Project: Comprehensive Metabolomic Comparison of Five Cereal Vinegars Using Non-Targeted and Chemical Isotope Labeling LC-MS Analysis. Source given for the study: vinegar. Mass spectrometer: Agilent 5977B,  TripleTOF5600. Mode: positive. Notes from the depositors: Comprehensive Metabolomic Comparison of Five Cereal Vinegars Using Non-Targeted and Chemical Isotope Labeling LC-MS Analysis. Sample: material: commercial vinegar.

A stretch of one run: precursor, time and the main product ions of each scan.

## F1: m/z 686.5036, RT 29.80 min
[686.5062, 100]; [157.1223, 42]; [431.1067, 40]; [431.0657, 26]; [147.0638, 25]; [669.4852, 25]; [429.0858, 20]; [341.0107, 18]; [215.1711, 14]; [357.0611, 6]; [221.0826, 5]

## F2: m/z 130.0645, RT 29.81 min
[130.0652, 100]; [77.0416, 55]; [84.0467, 41]; [103.0525, 23]; [51.0271, 20]; [128.0483, 15]; [50.0193, 14]; [56.0532, 9]; [102.0433, 8]; [72.9336, 7]; [72.9427, 6]; [71.9346, 6]; [59.9353, 5]; [103.0695, 5]; [56.9684, 5]; [84.0814, 5]; [56.9359, 1]

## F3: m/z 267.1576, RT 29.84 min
[156.8900, 100]; [184.8928, 42]; [105.0343, 32]; [98.9866, 20]; [149.0635, 16]; [80.9700, 14]; [55.0594, 11]; [98.9781, 5]

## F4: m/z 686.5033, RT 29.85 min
[157.1233, 100]; [431.0728, 83]; [669.4915, 59]; [215.1616, 59]; [331.2583, 41]; [99.0859, 28]; [221.0850, 25]; [686.4938, 22]; [57.0372, 13]; [355.0564, 11]

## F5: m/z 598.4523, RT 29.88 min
[598.4461, 100]; [157.1227, 27]; [215.1705, 15]; [99.0816, 11]; [215.1583, 7]; [59.0520, 2]; [57.0371, 2]

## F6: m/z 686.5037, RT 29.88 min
[686.5081, 100]; [429.1020, 53]; [431.0902, 42]; [342.0150, 38]; [669.4678, 26]; [157.1238, 22]; [357.0786, 19]; [357.0587, 14]; [355.0534, 14]; [99.0813, 3]

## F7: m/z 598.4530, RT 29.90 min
[598.4590, 100]; [581.4257, 33]; [157.1242, 28]; [215.1654, 18]; [99.0805, 8]; [273.2085, 7]; [57.0369, 7]; [115.0824, 5]; [175.1396, 4]; [233.1677, 4]; [59.0525, 3]; [101.0952, 3]; [159.1369, 2]; [367.2724, 1]; [233.1806, 1]

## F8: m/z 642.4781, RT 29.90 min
[642.4741, 100]; [625.4429, 48]; [157.1218, 36]; [215.1579, 18]; [57.0352, 12]; [99.0833, 10]; [233.1720, 6]; [115.0741, 5]; [59.0527, 4]; [273.2201, 3]; [97.0675, 3]; [159.1361, 2]

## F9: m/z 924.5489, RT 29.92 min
[924.5501, 100]; [889.5218, 34]; [889.4756, 15]; [327.1845, 7]; [785.4583, 5]; [405.2282, 4]; [921.5896, 2]; [249.1337, 2]; [133.0842, 1]

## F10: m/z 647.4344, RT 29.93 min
[605.3968, 100]; [645.3563, 16]

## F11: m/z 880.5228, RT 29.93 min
[845.4756, 100]; [845.4977, 66]; [741.4126, 46]; [845.4042, 26]; [327.1916, 13]; [405.2065, 12]; [249.1294, 7]; [741.4453, 6]; [105.0705, 5]; [739.3793, 4]; [133.0794, 3]; [131.0651, 3]; [503.2683, 3]; [405.2363, 3]

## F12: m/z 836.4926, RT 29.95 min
[836.4944, 100]; [801.4687, 41]; [801.4303, 10]; [697.4004, 10]; [405.2188, 10]; [327.1805, 7]; [697.3730, 6]; [353.2172, 5]; [133.0894, 5]; [249.1207, 3]; [475.2602, 3]; [757.4435, 3]; [89.0651, 2]; [177.1216, 2]; [801.5400, 2]; [713.3937, 2]; [593.3364, 2]; [131.0805, 1]; [177.1083, 1]

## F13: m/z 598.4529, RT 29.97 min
[598.4484, 100]; [581.4348, 37]; [157.1227, 33]; [215.1632, 18]; [57.0358, 14]; [99.0800, 14]; [291.2201, 8]; [273.2152, 8]; [115.0763, 5]; [59.0532, 4]; [117.0886, 4]; [175.1282, 2]; [581.3994, 1]; [309.2154, 1]; [251.1919, 1]

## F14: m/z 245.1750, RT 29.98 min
[87.0456, 100]; [115.0389, 36]; [57.0739, 14]; [72.9392, 8]; [70.0629, 5]

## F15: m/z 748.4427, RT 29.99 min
[748.4357, 100]; [713.4153, 74]; [405.2326, 58]; [713.3735, 48]; [713.3845, 42]; [713.4551, 21]; [609.2951, 19]; [327.1738, 19]; [609.3551, 13]; [89.0586, 7]; [713.4759, 7]; [133.0783, 5]; [301.1512, 4]

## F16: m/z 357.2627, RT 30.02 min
[115.0407, 100]; [269.0028, 74]; [87.0428, 49]; [73.0473, 38]; [250.9530, 9]

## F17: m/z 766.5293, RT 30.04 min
[749.5080, 100]; [437.3398, 19]; [749.4630, 17]; [295.1726, 14]; [311.1782, 13]; [183.1001, 10]; [367.2308, 10]; [437.3069, 9]; [203.1181, 8]; [347.2536, 6]; [221.1391, 6]; [147.0930, 4]; [135.0813, 4]; [203.1319, 4]; [147.1029, 3]; [95.0494, 2]

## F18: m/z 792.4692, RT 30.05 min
[757.4615, 100]; [653.3543, 30]; [757.4218, 26]; [653.3849, 18]; [105.0756, 5]

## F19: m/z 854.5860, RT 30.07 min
[837.5601, 100]; [854.5892, 40]; [837.5205, 28]; [147.1020, 14]; [673.4336, 11]; [73.0664, 10]; [397.3054, 8]; [291.2179, 8]; [745.5030, 8]; [203.1268, 7]; [525.3497, 5]; [745.4885, 5]; [367.2247, 4]; [525.3957, 4]; [251.1304, 3]; [347.2520, 3]; [165.0904, 3]; [147.0933, 3]; [175.1123, 2]

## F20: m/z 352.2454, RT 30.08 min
[282.1629, 100]; [219.1401, 95]; [282.1480, 45]; [149.0950, 44]; [265.1902, 29]; [146.8676, 11]; [71.0843, 8]

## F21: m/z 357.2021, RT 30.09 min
[357.2015, 100]; [87.0432, 41]; [268.9997, 40]; [188.9999, 34]; [282.2808, 31]; [115.0353, 27]; [115.0422, 27]; [73.0472, 10]; [252.9645, 10]; [71.0819, 5]

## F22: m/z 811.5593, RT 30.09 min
[794.5326, 100]; [291.2243, 15]; [794.4940, 15]; [368.2292, 14]; [482.3567, 8]; [203.1261, 8]; [149.0769, 6]; [538.4777, 4]; [227.1293, 3]; [131.0693, 2]

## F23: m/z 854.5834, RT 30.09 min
[837.5578, 100]; [854.5773, 45]; [327.1895, 16]; [147.0968, 10]; [147.1086, 8]; [121.0594, 5]; [271.1410, 4]; [271.1619, 4]; [745.5025, 3]

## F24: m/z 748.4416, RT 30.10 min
[713.4141, 100]; [713.3654, 37]; [748.4345, 29]; [405.2307, 21]; [713.4409, 18]; [89.0593, 6]; [105.0735, 4]

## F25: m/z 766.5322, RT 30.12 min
[749.4985, 100]; [749.4532, 13]; [221.1163, 11]; [147.1045, 10]; [766.5371, 10]; [365.2697, 9]; [183.1039, 8]; [131.0726, 5]; [311.1779, 4]

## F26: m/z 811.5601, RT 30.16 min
[794.5153, 100]; [794.5510, 58]; [811.5635, 39]; [227.1217, 20]; [147.1010, 17]; [702.3869, 16]; [149.0786, 10]; [482.3568, 10]; [367.2374, 10]; [165.0950, 8]; [368.2332, 7]; [295.1729, 7]; [291.2268, 7]; [221.1302, 5]; [203.1253, 4]; [223.1162, 3]; [292.2368, 3]; [291.2195, 3]; [101.0635, 2]

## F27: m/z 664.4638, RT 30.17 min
[647.4349, 100]; [291.2293, 18]; [149.0829, 15]; [147.0979, 15]; [283.1597, 13]; [391.2806, 13]; [221.1350, 11]; [265.1394, 10]; [227.1217, 10]; [101.0624, 5]; [165.0860, 2]

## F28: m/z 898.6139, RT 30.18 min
[881.5439, 100]; [898.6224, 90]; [881.5850, 49]; [147.1010, 34]; [881.6163, 34]; [147.1139, 8]; [121.0632, 8]

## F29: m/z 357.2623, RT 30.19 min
[357.2591, 100]; [115.0373, 19]; [73.0467, 5]; [71.0873, 4]; [87.0441, 3]; [57.0727, 2]; [128.9989, 2]; [341.0291, 2]; [214.0265, 1]; [160.9865, 1]; [140.8989, 1]; [100.9344, 1]

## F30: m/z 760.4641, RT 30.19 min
[760.4590, 100]; [147.1002, 59]; [743.4106, 49]; [743.4302, 45]; [207.0390, 33]; [373.2157, 26]; [429.0874, 25]; [743.4642, 25]; [328.9554, 22]; [283.0499, 20]; [281.0507, 20]; [221.0859, 18]; [165.0886, 16]; [283.0399, 10]; [73.0684, 8]; [357.0932, 6]; [315.1873, 5]

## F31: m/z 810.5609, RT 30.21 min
[793.5306, 100]; [810.5679, 17]; [147.0991, 15]; [367.2443, 8]; [793.4824, 7]; [203.1291, 6]; [227.1191, 5]; [291.2349, 5]; [409.2946, 4]; [227.1346, 4]; [295.1810, 4]; [247.1286, 3]; [367.2211, 3]; [165.0961, 3]; [283.1490, 2]; [481.3413, 2]; [101.0584, 2]; [221.1409, 2]; [131.0673, 2]

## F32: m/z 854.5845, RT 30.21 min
[837.5529, 100]; [854.5850, 60]; [367.2358, 12]; [147.1022, 12]; [271.1517, 9]; [295.1750, 8]; [525.3697, 5]; [397.2659, 4]; [227.1205, 3]; [165.0885, 3]; [203.1222, 3]; [101.0612, 2]; [247.2069, 2]; [227.1353, 2]

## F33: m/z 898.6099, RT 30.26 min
[898.6136, 100]; [881.5915, 50]; [881.5533, 25]; [367.2336, 10]; [147.1009, 9]; [371.2014, 7]; [441.3201, 6]; [569.3868, 5]; [291.2306, 4]; [315.1774, 4]; [789.5499, 4]; [223.1196, 3]; [497.3297, 3]; [203.1334, 3]; [295.1719, 3]; [165.0877, 2]; [73.0669, 2]; [699.4705, 2]; [205.1045, 2]; [353.1815, 2]; [149.0835, 1]; [271.1611, 1]; [101.0615, 1]; [881.6484, 1]; [221.1396, 1]; [133.0872, 1]; [662.7442, 1]; [221.1239, 1]

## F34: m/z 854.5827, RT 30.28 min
[837.5599, 100]; [854.5839, 83]; [147.0995, 13]; [367.2378, 11]; [271.1530, 10]; [525.3648, 9]; [327.1758, 7]; [397.2940, 7]; [295.1774, 6]; [223.1131, 5]; [453.3111, 4]; [745.5179, 4]; [165.0906, 4]; [121.0626, 4]; [203.1248, 3]; [185.1184, 3]; [435.3108, 3]; [221.1187, 3]; [271.1426, 2]; [131.0720, 2]; [163.1131, 2]; [101.0606, 2]; [525.4031, 2]; [291.2364, 2]

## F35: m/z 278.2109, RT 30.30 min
[219.1730, 100]; [203.1383, 12]; [163.1122, 12]; [57.0722, 7]; [133.0975, 3]; [189.1271, 3]; [222.1436, 2]; [195.9107, 2]

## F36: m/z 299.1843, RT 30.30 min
[284.1586, 100]; [283.0530, 57]; [209.0314, 52]; [267.0158, 44]; [156.8894, 27]; [81.0697, 24]; [250.9854, 17]; [250.9960, 11]; [256.1212, 6]; [95.0852, 4]

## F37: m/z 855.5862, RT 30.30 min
[838.5439, 100]; [838.5876, 32]; [367.2429, 21]; [101.0613, 18]; [73.0665, 12]; [147.0999, 7]

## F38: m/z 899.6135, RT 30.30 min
[899.6251, 100]; [882.6034, 93]; [882.5674, 18]; [882.5317, 16]; [277.1720, 16]; [147.1031, 15]; [203.1256, 6]; [247.2100, 4]; [367.2261, 4]; [271.1562, 2]

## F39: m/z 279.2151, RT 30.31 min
[149.0224, 100]; [121.0292, 15]; [201.0470, 13]; [93.0330, 7]; [65.0401, 6]; [220.1777, 5]; [173.0528, 3]

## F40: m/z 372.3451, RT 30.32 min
[268.0005, 100]; [266.9991, 69]; [251.9704, 54]; [356.0710, 45]; [73.0482, 33]; [74.0490, 14]; [249.9802, 13]; [149.0425, 12]; [129.0591, 11]; [282.0307, 11]; [282.0536, 11]; [250.9621, 10]; [133.0145, 9]; [148.0664, 8]; [251.9510, 8]; [250.9909, 8]; [192.0045, 7]; [134.0165, 6]; [224.0590, 5]; [222.9387, 5]; [207.0372, 5]; [101.0614, 3]; [74.0543, 3]; [269.9769, 3]; [250.9815, 3]

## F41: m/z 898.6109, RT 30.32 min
[898.6008, 100]; [881.5842, 83]; [497.3357, 12]; [315.1787, 9]; [147.1040, 8]; [367.2089, 7]; [569.4028, 6]; [441.3164, 6]; [131.0703, 5]; [881.5125, 4]; [101.0603, 3]; [149.0882, 2]; [371.2108, 2]; [291.2291, 2]; [203.1215, 2]

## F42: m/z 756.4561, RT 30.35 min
[756.4495, 100]; [647.3499, 54]; [647.3924, 50]; [525.3836, 38]; [647.3673, 33]; [525.3529, 25]; [121.0711, 24]; [271.1488, 12]; [247.2079, 9]; [101.0600, 6]; [327.1986, 5]; [291.2352, 5]; [85.1030, 3]; [71.0856, 2]

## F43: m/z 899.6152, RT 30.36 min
[899.6171, 100]; [882.5680, 21]; [882.5982, 16]; [368.2279, 2]

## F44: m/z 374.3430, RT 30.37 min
[338.3238, 100]; [269.9991, 94]; [270.0161, 67]; [312.3292, 48]; [74.0531, 23]; [114.0722, 17]; [75.0492, 14]; [73.0455, 14]; [73.0506, 5]

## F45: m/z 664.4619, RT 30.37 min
[647.4315, 100]; [291.2264, 18]; [247.2036, 12]; [149.0801, 9]; [227.1227, 9]; [481.3605, 6]; [221.1285, 6]; [221.1490, 6]; [481.3404, 4]; [101.0607, 3]; [165.0906, 3]; [57.0713, 2]

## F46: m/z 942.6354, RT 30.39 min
[942.6348, 100]; [925.6312, 20]; [925.5714, 15]; [613.4256, 10]; [925.6066, 6]; [485.3539, 6]; [925.6686, 4]; [223.1315, 4]; [147.0995, 3]; [221.1439, 2]; [335.2646, 2]; [295.1680, 2]; [925.5447, 1]

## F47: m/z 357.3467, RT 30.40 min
[296.2960, 100]; [87.0419, 16]; [115.0359, 14]; [269.0101, 7]; [57.0740, 7]; [71.0883, 6]; [198.0370, 5]; [187.9760, 5]; [67.0612, 5]; [124.9354, 4]; [268.9888, 4]

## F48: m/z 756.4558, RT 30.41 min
[647.3851, 100]; [756.4658, 47]; [335.2576, 22]; [647.4252, 16]; [291.2315, 15]; [647.3678, 13]; [525.3968, 12]; [101.0570, 11]; [165.0997, 11]; [397.3087, 10]; [647.3577, 10]; [133.0885, 9]; [271.1622, 7]; [525.3699, 7]; [647.3468, 5]; [327.1742, 5]; [133.0617, 3]; [123.0097, 3]; [397.2820, 3]

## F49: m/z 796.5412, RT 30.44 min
[779.5126, 100]; [796.5318, 94]; [613.4308, 17]; [221.1284, 5]; [253.1327, 5]; [131.0697, 4]; [165.0955, 4]; [291.2386, 3]; [247.1987, 3]; [101.0610, 3]; [779.4611, 3]; [541.3400, 2]; [221.1441, 2]

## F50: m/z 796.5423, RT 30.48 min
[796.5369, 100]; [779.5106, 43]; [149.0785, 14]; [221.1362, 9]; [485.3495, 5]; [165.0925, 5]; [277.2235, 4]; [613.4221, 3]; [779.4645, 3]; [485.3705, 3]; [541.3859, 2]; [793.9550, 2]; [101.0622, 2]; [335.2418, 2]; [131.0770, 2]; [291.2223, 2]; [485.3314, 2]; [221.1594, 1]; [321.2466, 1]; [75.0442, 1]

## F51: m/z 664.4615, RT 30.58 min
[664.4575, 100]; [647.4064, 16]; [647.4414, 11]; [647.4689, 11]; [277.2097, 5]; [321.2347, 4]; [291.2255, 4]; [89.0596, 3]; [233.1926, 3]; [221.1355, 3]; [133.0820, 2]; [277.2218, 2]; [233.1786, 2]; [177.1192, 2]; [147.0849, 1]; [121.0649, 1]
